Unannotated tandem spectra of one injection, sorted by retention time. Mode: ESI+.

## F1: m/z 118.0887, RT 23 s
top (60-100%):
118.0896
mid (5-25%):
74.9305,80.9461,96.9996,97.9956,112.9577

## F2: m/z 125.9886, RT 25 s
top (60-100%):
84.9631
mid (5-25%):
102.9736,120.9842
low (0-5%):
108.0442

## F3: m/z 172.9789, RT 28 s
top (60-100%):
84.9631
mid (5-25%):
90.9067,90.9503,97.9719,100.9448,102.9720,103.9545,105.9378,106.9452,119.9568,120.9851,132.0059,136.8966,136.9559,138.9908,143.9388,144.9641,144.9793,149.8377,149.9411,149.9698
low (0-5%):
119.9287,128.9526

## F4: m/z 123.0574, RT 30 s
top (60-100%):
80.0518,123.0594
high (25-60%):
78.0360
mid (5-25%):
95.0492,96.0497

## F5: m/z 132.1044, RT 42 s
top (60-100%):
84.9633,86.0996
mid (5-25%):
88.9549,95.0194,99.0058

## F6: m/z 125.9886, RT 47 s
top (60-100%):
84.9618
mid (5-25%):
78.9988,102.9718,120.9806
low (0-5%):
97.0311

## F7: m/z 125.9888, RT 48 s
top (60-100%):
84.9627
high (25-60%):
102.9719
low (0-5%):
99.0083,120.9814

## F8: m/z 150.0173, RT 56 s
top (60-100%):
84.9627
high (25-60%):
103.0589,123.9667
mid (5-25%):
80.9951,88.0156,89.9409,93.0696,97.0129,99.0068,110.0643,120.9851,122.0155,127.0001

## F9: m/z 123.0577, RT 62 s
top (60-100%):
80.0526,123.0568
mid (5-25%):
78.0379,96.0451,97.0491,106.0297
low (0-5%):
98.9513,105.0747,107.0340

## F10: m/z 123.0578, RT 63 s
top (60-100%):
80.0530,123.0579
mid (5-25%):
78.0360,96.0424,104.0090

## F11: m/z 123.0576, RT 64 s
top (60-100%):
80.0516,123.0583
mid (5-25%):
78.0362,96.0480,99.0073,106.0339
low (0-5%):
78.9987,80.0301

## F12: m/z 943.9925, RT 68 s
top (60-100%):
943.9973
mid (5-25%):
336.8030,391.9767,462.8467,518.4692,520.2733,591.8594,666.6960,771.9852,786.6682,825.9937,925.5473
low (0-5%):
681.6310,881.9773,940.9904

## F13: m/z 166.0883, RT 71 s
top (60-100%):
120.0836
high (25-60%):
84.9630,103.0576
mid (5-25%):
79.0563,102.9715,124.0936
low (0-5%):
90.9471,91.0544,93.0358,93.0743,102.0481,105.0454,107.0502,118.9432,119.0790,119.9711,120.9832,121.0867,127.9705,131.0458,136.9550,138.9953,146.9377,149.0605

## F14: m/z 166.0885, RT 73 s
top (60-100%):
84.9621,120.0834
high (25-60%):
103.0584
mid (5-25%):
79.0585,90.9517,93.0734,102.9753,105.0460,107.0537,121.0877,124.0911,125.0389,138.9917,142.9740,143.9996,157.9547
low (0-5%):
91.0611,100.9311,118.9460,121.8891

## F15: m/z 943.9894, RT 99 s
top (60-100%):
943.9875
high (25-60%):
548.7433
mid (5-25%):
95.0094,140.9747,185.0438,408.8131,448.3295,473.8051,494.2172,526.7589,530.6172,585.8047,613.7296,634.2794,685.8439,693.0279,721.7071,726.7681,822.5885,911.7816

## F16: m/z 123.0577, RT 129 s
top (60-100%):
80.0520,123.0569
mid (5-25%):
96.0471,106.0303

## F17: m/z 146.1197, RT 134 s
top (60-100%):
121.9680
high (25-60%):
86.0984,123.9653
mid (5-25%):
90.9509,105.0482,105.0756,105.9539,117.0135,118.0686,118.9956,122.9717,128.0632,131.9613

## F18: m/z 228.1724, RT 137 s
top (60-100%):
168.1404
high (25-60%):
81.0730
mid (5-25%):
79.0596,83.0885,84.0503,86.0315,90.9501,92.0580,95.0630,99.0482,105.0712,107.0868,109.1060,111.0401,114.0937,119.0908,121.1014,123.1208,126.9746,130.9845,132.9576,136.9570,141.9639,143.0810,145.0644,149.0627,149.9852,153.0476,181.9324,185.1718,191.0262,202.0560,210.1117,219.9880
low (0-5%):
105.0487,215.9053

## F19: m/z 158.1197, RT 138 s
top (60-100%):
95.0880
mid (5-25%):
79.0579,81.0726,93.0727,97.0670
low (0-5%):
89.9406,90.9534,91.0558,92.9496,95.0481,96.0917,97.0082,98.9795,105.0456,105.0676,110.9641,113.9689,115.9682,117.9587,120.0554,125.0105,130.0674,141.0908,146.0221

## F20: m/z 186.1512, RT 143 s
top (60-100%):
81.0726
mid (5-25%):
79.0567,83.0879,91.0570,123.1189,186.1512
low (0-5%):
80.0613,82.0753,83.0505,85.0673,86.0635,93.0709,95.0179,95.0882,96.0899,97.1029,105.0714,107.0878,108.0870,109.1042,124.1207,125.0986,133.1033,151.1156,169.1249,170.1268

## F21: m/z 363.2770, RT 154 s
top (60-100%):
171.0155
high (25-60%):
137.0109,155.0207
mid (5-25%):
79.0570,81.0733,91.0572,93.0723,109.1040,121.0142,121.1056,153.0054,157.0015,172.0166,173.0119,361.2437
low (0-5%):
75.0274,77.0403,93.0400,95.0867,105.0714,107.0892,119.0010,119.0857,123.0836,124.0869,129.0591,131.0876,133.1030,135.1193,139.0287,154.0110,156.0235,171.1176,178.0839,251.1541,363.2798

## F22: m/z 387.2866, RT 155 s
top (60-100%):
171.0166,229.1103
high (25-60%):
81.0730,91.0577,93.0728,95.0517,123.0827,137.0101,155.0209,230.1159
mid (5-25%):
79.0567,83.0518,92.0559,93.0390,97.0682,105.0460,106.0715,107.0845,108.0470,109.0686,121.0180,121.0425,121.0631,125.0030,125.0586,133.0775,139.0537,153.0051,153.0911,154.0098,157.0013,162.1044,172.9988,184.0764,215.0949,363.2717

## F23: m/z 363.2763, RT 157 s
top (60-100%):
171.0166
high (25-60%):
155.0203
mid (5-25%):
81.0357,93.0387,121.0147,137.0106,139.0272,153.0057,154.0062,156.9992,172.0180,172.9940,174.9919
low (0-5%):
79.0594,85.0305,91.0587,93.0706,95.0514,95.0869,99.0833,105.0742,107.0491,107.0710,108.0459,121.1087,133.1027,139.0079,149.0961,151.1171,154.1225,171.1552,173.0135,173.0333,176.1519,251.1580,319.3123

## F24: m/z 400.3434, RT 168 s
top (60-100%):
85.0314,398.2432
mid (5-25%):
200.2029,400.3461
low (0-5%):
81.0221,81.0723,84.0840,85.0903,85.1029,86.0344,97.0675,103.0422,107.0543,109.1021,119.0952,121.1021,123.0860,123.1162,133.1024,137.0562,144.1004,145.1078,146.1124,157.1028,179.1439,193.0056,202.2168,203.9931,212.1108,214.0452,239.2402,296.2956,313.1895,332.2405,341.2726,398.1703

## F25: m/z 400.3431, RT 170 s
top (60-100%):
85.0316,398.2419
mid (5-25%):
400.3447
low (0-5%):
84.0868,85.0005,86.0335,91.0564,95.0889,111.1177,112.9594,121.1068,123.1185,125.0020,135.1230,137.0834,144.1037,144.9819,149.1308,161.1323,175.1461,183.1037,188.0305,194.1196,194.9873,219.1825,236.1628,236.9985,282.1347,296.2919,297.3020,303.1461,309.2845,341.2718,382.2104,392.2943,398.2999

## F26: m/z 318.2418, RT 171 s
top (60-100%):
318.2393
mid (5-25%):
81.0731,82.0766,86.1021,95.0132,95.0898,102.9500,102.9719,106.0881,106.1166,123.0462,123.0820,125.0027,132.0815,135.0848,143.0041,144.0130,147.0800,147.1158,169.0132,171.0164,174.1297,175.1501,178.0876,182.0948,185.9961,198.0927,203.0047,208.9426,217.1571,222.2389,252.2847,255.2394,256.0024,276.8783,284.0322

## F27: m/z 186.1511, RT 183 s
top (60-100%):
81.0724
mid (5-25%):
79.0577,82.0766,86.0623,91.0564,93.0740,95.0893,105.0691,107.0874,108.0891,116.9720,123.1184,169.1226,186.1494
low (0-5%):
80.0598,83.0510,83.0873,84.0539,84.0917,85.0688,92.0613,94.0766,98.1002,105.0477,106.0507,114.9678,115.0574,117.9761,118.9646,121.1029,122.1063,124.1206,149.0976,151.1218,159.1211,163.0224

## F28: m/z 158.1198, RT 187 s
top (60-100%):
95.0888
high (25-60%):
79.0568
mid (5-25%):
81.0708,84.0845,89.9527,92.0590,92.9463,94.9462,96.0557,96.0888,97.0661,105.0051,105.9566,115.9673,116.9722,123.0786,140.0793,141.0924
low (0-5%):
102.9497

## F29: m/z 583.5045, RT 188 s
top (60-100%):
79.0569,81.0725,95.0875,109.1056,184.0771
high (25-60%):
83.0880,86.1005,91.0575,110.1065,121.1048
mid (5-25%):
93.0717,95.0539,97.1046,100.0771,101.0268,105.0457,109.0694,111.0817,119.0630,125.0992,128.1485,154.1250,155.0146,155.1105,156.1392,157.9338,172.1387,172.9536,173.1183,177.1371,181.1041,185.0850,210.1877,254.2528,267.1331,445.3317

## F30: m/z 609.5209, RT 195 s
top (60-100%):
81.0726,109.1038
high (25-60%):
79.0571,83.0879,93.0725,95.0879
mid (5-25%):
83.0511,84.0909,85.0673,86.0639,91.0576,95.0508,97.0686,97.1044,100.0763,105.0471,105.0715,107.0886,111.0473,111.0845,119.0590,119.0890,121.1047,125.0030,125.0987,137.1015,142.1288,155.1107,173.1216,184.0776
low (0-5%):
85.0304,109.0674,110.1057,128.1107,172.1339,245.2293

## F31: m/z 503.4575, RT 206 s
top (60-100%):
81.0726,123.1191,430.3707
high (25-60%):
503.4563
mid (5-25%):
79.0571,82.0682,83.0898,84.0848,95.0885,97.1043,105.0478,107.0890,109.1054,110.0637,112.0438,121.0681,121.1079,135.1183,138.0917,161.1314,222.1483,319.3018,364.3244,365.3275,402.3846,431.3726,432.3787,486.4287,501.3981
low (0-5%):
83.0528,94.0730,95.0500,132.0838,136.0794,140.0804,154.1245

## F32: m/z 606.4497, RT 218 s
top (60-100%):
86.0990,184.0752
high (25-60%):
104.1093,125.0022
mid (5-25%):
87.1025,606.4504
low (0-5%):
80.0535,83.0902,96.0917,98.9847,105.1116,109.1050,121.1012,126.0051,127.9960,143.0134,147.9850,153.9970,172.1519,185.0781,191.1410,258.1160,276.1872,588.4432,589.4410,603.4343

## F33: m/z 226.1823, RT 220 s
top (60-100%):
81.0729
high (25-60%):
79.0561,91.0554,95.0869,121.1040
mid (5-25%):
83.0520,83.0898,84.0905,97.0662,97.1063,105.0459,105.0731,107.0897,108.0863,110.1042,113.0619,115.0606,116.0625,116.9745,119.0867,123.0833,131.0858,133.0062,143.0778,158.0959,169.9944,173.1344,181.1051,182.0914,191.1518,208.1683,209.1900,226.1790
low (0-5%):
92.1264,93.0730,102.9571

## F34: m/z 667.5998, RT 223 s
top (60-100%):
81.0726,95.0878
high (25-60%):
79.0575,83.0883
mid (5-25%):
82.0788,83.0520,86.0987,88.0776,91.0584,93.0721,96.0883,97.0676,97.1042,107.0875,109.1026,111.0840,119.0892,121.1043,131.0888,135.1158,147.1184,149.1350,163.1515,173.1352,175.1490,184.0735,192.1009,193.1608,228.1999,250.2562,284.2961,285.3007
low (0-5%):
105.0456,110.1051,114.0901,209.1852

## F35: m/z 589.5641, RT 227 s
top (60-100%):
86.0990,184.0745
high (25-60%):
104.1105,125.0023
mid (5-25%):
81.0716,95.0882,98.9851,105.1098,185.0773,304.2623,306.2786
low (0-5%):
79.0575,95.0576,97.0649,99.0452,109.1021,113.0639,123.1166,124.9793,135.1230,143.0124,156.1415,164.0795,178.0908,181.0111,198.0164,213.0224,221.2369,227.0732,269.8587,284.3006,285.2996,305.2687,307.2836,444.2615,576.4384

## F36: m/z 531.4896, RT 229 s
top (60-100%):
81.0729,123.1196,531.4889
high (25-60%):
95.0879,110.0622,392.3530,458.3982
mid (5-25%):
82.0675,83.0891,84.0835,96.0949,107.0866,109.1035,430.4093,459.4012,460.4128
low (0-5%):
79.0552,83.0490,93.0726,95.0528,97.0685,97.1050,105.0742,109.0655,119.0901,124.1217,125.0967,158.0975,347.3326,388.3965,392.3177,393.3626,394.3578,431.4051,440.3862,461.4177

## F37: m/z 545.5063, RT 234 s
top (60-100%):
81.0727,123.1191,472.4164
high (25-60%):
84.0840,95.0875,110.0638,545.5045
mid (5-25%):
79.0587,82.0661,87.1046,93.0727,97.1033,105.0469,110.0953,124.0823,140.1469,154.1227,162.0618,181.1869,231.1996,318.1534,406.3708,407.3692,470.4041,473.4168,474.4286,543.4807
low (0-5%):
77.0248,83.0521,86.0720,105.0686,138.0648,141.0818,263.1210,265.2032,529.4670

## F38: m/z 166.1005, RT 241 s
top (60-100%):
124.0908
mid (5-25%):
103.0581,125.0924

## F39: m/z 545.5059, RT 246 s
top (60-100%):
81.0723,123.1190
high (25-60%):
84.0839,95.0883,472.4172,545.5052
mid (5-25%):
82.0673,93.0732,110.0618,124.0812,124.1198,236.2363,406.3758,408.3900,446.4448,454.4100,473.4178,474.4290
low (0-5%):
83.0506,92.0523,96.0471,109.0713,109.0883,111.0832,112.1260,120.0817,123.0878,129.1074,145.1127,182.1220,259.9410,362.3436,392.3928,404.3272,428.4215,470.3972

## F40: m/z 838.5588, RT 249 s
top (60-100%):
184.0757
mid (5-25%):
86.0995,125.0025,185.0795
low (0-5%):
104.1104,186.0787

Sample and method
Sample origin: Mus musculus
Instrument: maXis
This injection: material: ear tissue
Study: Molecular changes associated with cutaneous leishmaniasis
